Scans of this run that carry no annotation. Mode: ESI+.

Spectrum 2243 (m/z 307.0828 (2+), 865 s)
56.0502;7  76.0220;15  76.0400;25  84.0451;100  85.0402;9  130.0502;97  177.0327;13  213.3136;11  213.3393;29  231.0435;23  235.0211;10  243.0445;8  269.5681;8  275.5666;12  298.5713;11  307.0836;8  355.0740;28  409.0868;8

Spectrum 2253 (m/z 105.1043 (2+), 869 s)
58.0659;9  59.0693;12  59.0736;2  60.0816;76  61.0849;100

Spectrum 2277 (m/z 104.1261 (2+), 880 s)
58.0659;11  59.0737;4  60.0815;100

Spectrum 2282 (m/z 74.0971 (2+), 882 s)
57.0707;2  62.6355;1  63.6639;1  68.2198;1  71.0915;1  74.0972;100

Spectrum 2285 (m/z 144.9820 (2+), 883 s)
53.1232;3  62.9298;47  88.3581;4  103.9565;5  115.2657;3  121.9665;100  126.5854;3  129.4933;4  144.9818;11  157.0803;4

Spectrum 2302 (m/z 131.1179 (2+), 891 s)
69.4609;5  72.0451;22  72.0816;90  75.1393;5  78.2669;5  83.7703;5  86.2567;5  92.8998;5  114.0917;100  121.3532;6  131.1180;16  145.4262;6

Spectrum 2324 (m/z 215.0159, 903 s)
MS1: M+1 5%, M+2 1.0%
50.9813;3  58.9967;3  73.9510;3  157.0829;3  215.0164;100

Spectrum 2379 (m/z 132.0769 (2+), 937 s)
54.1372;3  56.5480;4  74.3374;4  86.0968;5  90.0556;100  114.7866;4  132.0769;61

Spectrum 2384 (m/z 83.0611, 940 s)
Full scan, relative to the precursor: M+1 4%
51.0184;51  51.9472;47  61.6177;54  83.0611;100

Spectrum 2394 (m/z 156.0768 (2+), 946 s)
56.0504;3  62.0766;2  68.0502;2  69.8127;2  80.5987;1  82.0533;5  83.0611;14  93.0453;11  95.0610;7  103.4459;2  110.0717;100  111.0560;2  116.6522;2  156.0769;27

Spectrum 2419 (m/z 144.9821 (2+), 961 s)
52.0103;3  62.9298;55  103.9568;5  105.5245;3  109.5809;3  112.6806;3  121.9665;100  133.8427;4  144.9824;12

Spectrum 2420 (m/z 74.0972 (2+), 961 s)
57.0707;2  62.6651;1  71.4473;1  71.6265;1  74.0972;100

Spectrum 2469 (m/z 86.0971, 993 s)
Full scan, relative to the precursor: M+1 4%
57.8723;1  69.0707;8  69.3339;1  73.7280;1  86.0971;100

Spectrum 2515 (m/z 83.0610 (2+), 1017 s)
55.0550;100  56.5485;25  83.0607;51  88.3564;30  91.4852;34

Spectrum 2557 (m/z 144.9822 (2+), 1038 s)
62.9299;65  82.5651;4  95.8565;4  121.9665;100  144.9819;12

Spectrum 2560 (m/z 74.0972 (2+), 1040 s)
57.0708;2  62.6584;1  74.0971;100  88.3588;1

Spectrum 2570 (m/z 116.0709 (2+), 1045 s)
59.0392;2  61.3769;2  62.6567;2  70.0659;100  111.5860;2  116.0711;16  133.2402;2

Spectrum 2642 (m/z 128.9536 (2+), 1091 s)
62.9825;23  115.4054;5  128.9538;100

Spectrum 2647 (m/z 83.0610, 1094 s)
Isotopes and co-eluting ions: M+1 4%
54.9192;45  56.3120;48  58.8556;46  71.6208;43  83.0610;100

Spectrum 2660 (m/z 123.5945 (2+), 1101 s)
56.5506;11  58.0661;48  59.0736;20  60.0816;13  67.0552;22  78.0633;100  78.2704;12  92.0789;28  97.0531;20  109.0300;11  117.1026;60  145.7585;11  155.1185;11  183.1499;59  216.6874;30  216.7128;35  229.1543;64  239.3033;11

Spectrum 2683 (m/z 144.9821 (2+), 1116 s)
62.9298;55  65.9085;4  65.9170;3  66.1962;4  66.8178;3  73.6554;3  84.8224;4  121.9666;100  124.9393;4  144.9819;8

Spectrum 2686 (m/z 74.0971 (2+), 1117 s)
56.0503;1  57.0705;3  70.1288;1  72.1329;1  74.0972;100  78.2666;1

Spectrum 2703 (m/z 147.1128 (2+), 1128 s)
50.0713;3  51.2906;5  51.8556;3  56.0504;6  57.4784;4  59.1026;4  62.7175;4  71.5333;4  78.2652;4  79.5412;4  84.0815;100  91.0840;4  93.5075;4  115.4030;6  122.3477;5  130.0864;28

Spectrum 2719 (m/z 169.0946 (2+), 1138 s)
64.8826;8  67.0525;9  73.6630;7  76.5247;8  102.6921;8  166.9195;7  169.0949;100

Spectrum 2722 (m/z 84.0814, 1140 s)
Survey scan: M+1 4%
55.0552;3  56.0503;25  67.0549;3  84.0815;100

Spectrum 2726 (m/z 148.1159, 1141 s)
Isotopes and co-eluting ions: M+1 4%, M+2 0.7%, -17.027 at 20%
53.4321;5  56.5502;6  65.4073;5  69.4655;5  84.0816;24  85.0847;100  131.0903;31

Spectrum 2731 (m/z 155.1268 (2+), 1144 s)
50.9454;1  59.8124;1  60.0573;6  66.2862;1  72.0718;2  77.0887;1  90.0952;100  110.8851;1  115.5380;1  125.3603;1  137.1036;44  149.5569;1  155.1273;6  157.0806;2

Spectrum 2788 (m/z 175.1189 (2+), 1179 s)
60.0564;49  70.0659;100  71.0498;2  72.0815;4  112.0870;4  116.0710;35  118.3435;2  130.0974;11  157.1090;4  158.0925;14  175.1191;79

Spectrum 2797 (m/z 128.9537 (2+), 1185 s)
53.2202;6  62.8573;6  62.9826;27  66.3095;6  74.3955;6  84.0818;10  85.4085;6  101.9143;7  128.9538;100  138.3336;6

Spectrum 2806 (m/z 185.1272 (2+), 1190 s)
53.0224;2  54.8184;2  64.0508;48  75.0763;100  77.0921;4  96.5319;2  103.3152;2  120.0950;3  121.2740;2  122.0847;35  138.1053;11  147.8573;2  167.1035;14  167.1175;3  185.1273;96

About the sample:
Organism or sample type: Mus musculus
Instrument: Thermo Q Exactive HF hybrid Orbitrap
Preparation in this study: Retinas (six pooled per replicate) bead-homogenized, extracted with 80% methanol, dried, reconstituted in water; HILIC (SeQuant ZIC-pHILIC) LC-MS/MS on Q Exactive HF Orbitrap.
Sample: method: HILIC; SeQuant ZIC-pHILIC (150 x 2.1mm, 5um); treatment: vehicle (PBS); strain: C57BL/6J; time: postnatal day 10; material: Retina; health: normal control; extract: 80% methanol
Study: Postnatal hyperglycemia alters amino acid profile in retinas
